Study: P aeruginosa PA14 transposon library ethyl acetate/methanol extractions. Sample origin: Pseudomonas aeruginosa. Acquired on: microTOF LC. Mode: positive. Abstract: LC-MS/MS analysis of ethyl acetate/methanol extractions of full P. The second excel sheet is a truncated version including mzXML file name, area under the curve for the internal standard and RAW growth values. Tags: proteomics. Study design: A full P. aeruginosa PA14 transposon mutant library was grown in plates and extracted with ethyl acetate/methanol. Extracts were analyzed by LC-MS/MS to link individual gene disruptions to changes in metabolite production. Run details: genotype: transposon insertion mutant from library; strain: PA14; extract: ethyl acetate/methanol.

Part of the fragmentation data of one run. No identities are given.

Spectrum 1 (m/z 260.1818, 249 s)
# M/Z|I(rel)
119.0748|0.01
130.0674|0.02
146.0628|0.12
147.0695|0.21
159.0685|0.01
161.0474|0.01
162.0575|0.02
172.0773|0.01
175.0660|1.00
176.0693|0.15
186.0578|0.04
188.0725|0.15
189.0786|0.07
190.0844|0.01
202.0904|0.01

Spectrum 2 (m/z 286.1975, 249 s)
# M/Z|I(rel)
103.0583|0.14
144.0520|0.27
146.0621|0.37
158.0644|0.41
159.0700|0.74
160.0753|0.34
162.0588|0.19
172.0786|0.35
174.0525|0.14
175.0635|1.00
176.0712|0.59
183.0725|0.37
184.0797|0.74
188.0763|0.34
198.0948|0.92
199.1010|0.45
200.0987|0.21
202.0922|0.25
212.1076|0.59
260.2281|0.15
270.1957|0.17
284.1988|0.31

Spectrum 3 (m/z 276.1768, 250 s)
# M/Z|I(rel)
93.0580|0.07
133.0526|0.05
142.0668|0.04
143.0714|0.06
146.0621|0.09
147.0786|0.06
148.0775|0.04
158.0593|0.05
159.0715|0.17
160.0823|0.08
162.0502|0.05
172.0818|0.08
173.0803|0.05
175.0649|0.37
176.0683|0.16
177.0608|0.04
186.0953|0.13
188.0762|0.08
202.0893|0.15
230.1224|0.05
273.1971|0.16
274.1830|1.00

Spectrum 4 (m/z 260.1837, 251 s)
# M/Z|I(rel)
130.0668|0.02
133.0542|0.01
146.0625|0.12
147.0709|0.20
148.0734|0.01
159.0690|0.01
162.0563|0.01
174.0564|0.02
175.0660|1.00
176.0686|0.11
186.0590|0.01
188.0730|0.19
189.0786|0.04
190.0845|0.01
202.0878|0.01
258.1792|0.01

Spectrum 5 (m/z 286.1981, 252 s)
# M/Z|I(rel)
132.0499|0.12
146.0652|0.17
147.0727|0.18
158.0594|0.33
159.0700|1.00
160.0765|0.17
162.0566|0.14
173.0803|0.16
175.0656|0.84
183.0737|0.27
184.0803|0.55
185.0878|0.14
186.0645|0.37
188.0744|0.14
189.0862|0.13
196.0790|0.12
198.0927|0.84
199.0991|0.19
216.1099|0.11
226.1302|0.20
240.2286|0.10
284.2010|0.20

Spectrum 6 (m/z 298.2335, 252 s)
# M/Z|I(rel)
138.1364|0.47
158.0673|0.43
159.0666|0.51
160.0732|0.64
172.0815|0.79
173.0907|1.00
181.0607|0.40
185.0765|0.51
186.0956|0.93
187.0966|0.40
196.0770|0.30
199.0962|0.43
210.0901|0.76
245.1934|0.39
283.0289|0.36
296.2364|0.21

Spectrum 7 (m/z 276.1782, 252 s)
# M/Z|I(rel)
105.0608|0.06
120.0923|0.04
146.0630|0.11
146.1217|0.05
147.0679|0.14
159.0732|0.22
160.0701|0.23
169.9750|0.04
170.0997|0.04
175.0644|0.79
176.0863|0.03
186.0866|0.04
188.0775|0.03
189.0761|0.06
202.0996|0.05
203.1003|0.04
214.0907|0.04
230.1514|0.04
231.1969|0.05
258.2168|0.03
273.2021|0.09
274.1839|1.00

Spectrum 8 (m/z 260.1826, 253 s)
# M/Z|I(rel)
104.0516|0.01
130.0674|0.02
133.0554|0.01
146.0623|0.15
147.0706|0.23
148.0734|0.01
159.0685|0.01
162.0576|0.02
172.0779|0.02
174.0622|0.01
175.0662|1.00
176.0686|0.10
177.0742|0.01
186.0583|0.02
188.0727|0.18
189.0796|0.06
202.0921|0.02
258.1801|0.03

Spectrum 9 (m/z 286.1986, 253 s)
# M/Z|I(rel)
130.0649|0.19
146.0600|0.08
158.0606|0.42
159.0721|0.58
160.0689|0.08
162.0591|0.50
172.0779|0.57
173.0906|0.16
174.0571|0.25
175.0635|0.73
183.0703|0.28
184.0785|1.00
185.0842|0.20
188.0753|0.17
198.0943|0.61
199.0984|0.33
200.0739|0.10
202.0886|0.08
212.1061|0.16
213.1170|0.11
226.1231|0.18
268.1619|0.13

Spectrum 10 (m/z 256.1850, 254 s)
# M/Z|I(rel)
130.1644|0.10
133.0526|0.08
145.0680|0.08
146.0634|0.08
147.0663|0.17
159.0727|0.91
160.0727|0.08
162.0506|0.10
168.0858|0.23
170.0663|0.08
172.0801|0.42
174.0485|0.18
175.0608|0.58
183.0706|0.19
184.0771|0.55
185.0854|0.25
186.0593|1.00
187.0697|0.11
188.0770|0.22
199.0602|0.09
200.1047|0.08
202.0941|0.13

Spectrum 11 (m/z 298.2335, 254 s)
# M/Z|I(rel)
83.0851|0.18
117.0594|0.16
141.1187|0.19
159.0751|0.65
172.0775|1.00
173.0842|0.17
184.0773|0.25
185.0880|0.13
191.9841|0.15
201.1519|0.14
207.2175|0.18
210.0900|0.16
211.0889|0.14
215.1271|0.14
220.9906|0.17
228.1348|0.23
296.2177|0.13

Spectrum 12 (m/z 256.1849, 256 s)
# M/Z|I(rel)
120.0435|0.07
130.1646|0.08
144.0490|0.05
146.0616|0.13
154.0703|0.06
159.0706|1.00
160.0771|0.09
167.0627|0.05
172.0775|0.51
173.0933|0.09
174.0592|0.12
175.0674|0.24
184.0765|0.13
185.0833|0.12
186.0575|0.69
188.0770|0.11
200.0721|0.10
201.0798|0.08
202.0861|0.07
214.1002|0.05
225.0744|0.05
226.1562|0.06

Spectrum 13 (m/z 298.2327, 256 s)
# M/Z|I(rel)
81.0757|0.24
154.0624|0.28
159.0718|1.00
160.0730|0.16
162.0833|0.18
172.0792|0.81
173.0720|0.28
184.0837|0.21
186.0954|0.40
210.0995|0.25
212.1090|0.20
224.1096|0.17
240.1398|0.17
252.1285|0.25
268.1847|0.15
296.2040|0.57

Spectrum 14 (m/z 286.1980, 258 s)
# M/Z|I(rel)
146.0612|0.11
158.0634|0.18
159.0704|0.62
160.0772|0.23
162.0572|0.32
163.0582|0.09
172.0798|0.32
174.0601|0.12
175.0637|0.48
183.0697|0.19
184.0773|0.63
185.0849|0.16
186.0661|0.37
188.0716|0.16
189.0783|0.08
198.0923|1.00
199.0983|0.12
200.0805|0.12
201.0789|0.08
212.1067|0.15
226.1232|0.13
240.1384|0.17

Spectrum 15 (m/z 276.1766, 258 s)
# M/Z|I(rel)
104.0441|0.03
130.0262|0.03
147.0684|0.13
158.0617|0.04
159.0704|0.16
160.0743|0.06
161.0461|0.03
162.0587|0.06
172.0774|0.07
173.0808|0.07
174.0522|0.03
175.0643|0.72
176.0710|0.20
178.0506|0.03
186.0956|0.04
188.0728|0.10
189.0793|0.05
202.0902|0.11
207.1624|0.03
214.1351|0.03
273.2047|0.19
274.1839|1.00

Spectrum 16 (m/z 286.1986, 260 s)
# M/Z|I(rel)
130.0656|0.08
146.0640|0.07
156.0765|0.07
158.0620|0.15
159.0703|1.00
160.0758|0.22
162.0564|0.19
172.0770|0.22
175.0648|0.41
176.0727|0.10
183.0735|0.09
184.0772|0.77
185.0856|0.16
186.0736|0.10
188.0753|0.18
198.0953|0.50
199.0987|0.08
200.0720|0.06
212.1063|0.08
240.1377|0.08
268.1722|0.06
284.2040|0.26

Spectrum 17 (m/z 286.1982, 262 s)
# M/Z|I(rel)
132.0474|0.08
158.0590|0.28
159.0705|1.00
160.0793|0.15
162.0583|0.31
170.0968|0.07
172.0788|0.32
173.0785|0.10
175.0661|0.44
176.0692|0.18
183.0720|0.12
184.0792|0.37
185.0860|0.09
186.0667|0.42
187.0596|0.08
188.0757|0.18
198.0936|0.58
199.0985|0.18
200.1074|0.09
212.1071|0.20
226.1229|0.09
284.2052|0.37

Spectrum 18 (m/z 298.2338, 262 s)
# M/Z|I(rel)
142.0745|0.27
159.0683|0.77
160.0720|0.39
162.0589|0.13
172.0788|1.00
173.0869|0.35
175.0649|0.12
183.0690|0.16
184.0796|0.42
185.0882|0.32
186.0895|0.27
187.0966|0.29
188.0656|0.13
198.0921|0.42
211.1009|0.17
212.1072|0.30
214.1188|0.20
224.1000|0.19
225.1221|0.12
240.1436|0.14
296.2001|0.71

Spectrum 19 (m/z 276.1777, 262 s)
# M/Z|I(rel)
130.0627|0.04
146.0630|0.17
147.0681|0.16
148.0698|0.06
159.0651|0.10
160.0721|0.24
161.0758|0.06
163.0666|0.03
169.0871|0.04
172.0799|0.05
173.0825|0.16
174.0777|0.08
175.0650|0.65
176.0682|0.09
188.0760|0.14
189.0846|0.04
202.0934|0.08
214.1229|0.03
230.1225|0.06
256.1623|0.03
273.2084|0.44
274.1891|1.00

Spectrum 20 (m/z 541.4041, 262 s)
# M/Z|I(rel)
159.0706|0.02
184.0837|0.02
185.0812|0.06
216.1287|0.02
230.1321|0.02
234.0258|0.03
260.1492|0.03
263.0428|0.03
270.1872|1.00
271.1896|0.16
272.0334|0.02
272.2030|0.82
273.2071|0.11
286.1864|0.02
288.1994|0.02
289.2066|0.02
318.1208|0.03
341.0164|0.02
344.1427|0.02
360.9439|0.03
392.1421|0.03
493.1833|0.02

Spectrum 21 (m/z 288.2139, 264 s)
# M/Z|I(rel)
146.0631|0.09
147.0728|0.07
156.0855|0.06
158.0611|0.22
159.0707|1.00
160.0730|0.08
162.0575|0.25
172.0782|0.38
173.0861|0.05
174.0642|0.07
175.0647|0.43
176.0721|0.12
183.0696|0.07
184.0782|0.24
185.0831|0.06
188.0721|0.12
189.0753|0.07
198.0945|0.25
199.1009|0.05
214.1217|0.07
270.1880|0.06
286.1839|0.55

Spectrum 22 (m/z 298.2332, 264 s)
# M/Z|I(rel)
91.0583|0.13
92.0585|0.07
131.0823|0.10
145.0527|0.13
158.0673|0.13
159.0714|0.94
160.0770|0.10
162.0588|0.07
172.0776|1.00
173.0853|0.23
175.0648|0.09
183.0692|0.09
184.0791|0.08
185.0707|0.08
186.0889|0.10
198.1011|0.09
210.0993|0.08
212.1088|0.09
214.1316|0.09
225.1124|0.09
280.2371|0.09
296.1994|0.16

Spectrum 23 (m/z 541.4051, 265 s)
# M/Z|I(rel)
172.0755|0.03
185.0881|0.03
186.0953|0.04
191.1549|0.04
255.2041|0.04
258.1553|0.02
261.1646|0.05
270.1879|1.00
270.3020|0.03
270.9371|0.03
271.1919|0.16
272.2019|0.98
273.2101|0.24
274.2304|0.03
286.1794|0.03
288.1913|0.06
304.1024|0.04
311.0889|0.04
322.0548|0.04
424.4886|0.03
437.1756|0.03
443.3140|0.04

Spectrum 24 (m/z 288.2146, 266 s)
# M/Z|I(rel)
146.0605|0.08
147.0689|0.08
158.0626|0.10
159.0697|1.00
160.0738|0.13
162.0573|0.22
172.0782|0.29
173.0830|0.07
174.0596|0.07
175.0652|0.34
176.0716|0.10
183.0696|0.09
184.0786|0.38
185.0827|0.11
186.0891|0.29
188.0732|0.05
198.0934|0.33
199.0991|0.10
202.0910|0.05
240.1376|0.07
268.1750|0.05
286.1823|0.87

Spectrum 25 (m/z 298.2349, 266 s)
# M/Z|I(rel)
105.0215|0.10
132.0765|0.10
145.0553|0.13
156.0941|0.08
158.0534|0.09
159.0724|0.99
171.1402|0.12
172.0779|1.00
173.0803|0.11
174.0796|0.09
177.0437|0.09
183.0763|0.20
184.0775|0.26
186.0945|0.20
198.0901|0.18
210.0911|0.21
211.0889|0.11
212.1027|0.12
255.0106|0.13
282.1822|0.10
287.8853|0.11
296.2018|0.36

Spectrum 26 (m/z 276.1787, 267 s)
# M/Z|I(rel)
134.0543|0.01
146.0621|0.04
147.0690|0.07
158.0592|0.01
159.0705|0.02
160.0740|0.04
161.0636|0.01
172.0762|0.01
173.0806|0.03
175.0654|0.34
176.0678|0.05
187.0956|0.01
188.0742|0.11
189.0770|0.01
202.0906|0.02
273.2050|0.10
274.1851|1.00
276.1790|0.03

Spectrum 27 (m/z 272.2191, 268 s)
# M/Z|I(rel)
130.0667|0.02
145.0548|0.01
146.0629|0.01
147.0694|0.02
156.0804|0.02
158.0629|0.03
159.0710|1.00
160.0766|0.09
161.0748|0.02
168.0833|0.06
170.0624|0.01
172.0781|0.44
173.0836|0.13
175.0647|0.15
176.0682|0.02
184.0791|0.48
185.0852|0.33
186.0917|0.14
188.0745|0.03
198.0903|0.05
199.1010|0.02
270.1883|0.76

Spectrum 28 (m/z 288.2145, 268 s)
# M/Z|I(rel)
146.0621|0.09
147.0689|0.06
158.0619|0.20
159.0707|0.66
160.0721|0.07
162.0563|0.24
163.0589|0.05
172.0775|0.29
174.0573|0.09
175.0642|0.31
183.0703|0.14
184.0780|0.35
185.0834|0.13
186.0853|0.10
188.0722|0.13
198.0941|0.38
199.0995|0.13
212.1084|0.06
226.1229|0.07
240.1412|0.09
268.1705|0.05
286.1824|1.00

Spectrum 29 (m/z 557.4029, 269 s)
# M/Z|I(rel)
146.0677|0.07
172.0838|0.06
185.0881|0.08
198.0992|0.09
202.1023|0.07
230.2287|0.05
251.1576|0.05
270.1867|0.96
271.1959|0.13
272.2047|0.97
273.2036|0.32
274.1924|0.08
282.1931|0.06
284.2051|0.05
286.1828|1.00
287.1838|0.40
288.1983|0.32
289.1999|0.10
296.2071|0.07
341.1810|0.05

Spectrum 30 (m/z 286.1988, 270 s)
# M/Z|I(rel)
146.0622|0.16
158.0617|0.20
159.0709|1.00
160.0762|0.24
162.0585|0.33
171.0688|0.07
172.0784|0.51
173.0834|0.07
174.0587|0.16
175.0663|0.66
183.0719|0.23
184.0790|0.66
185.0856|0.20
186.0759|0.08
188.0750|0.20
189.0829|0.07
198.0932|0.97
199.0976|0.13
212.1079|0.08
226.1254|0.13
240.1403|0.20
284.1999|0.27
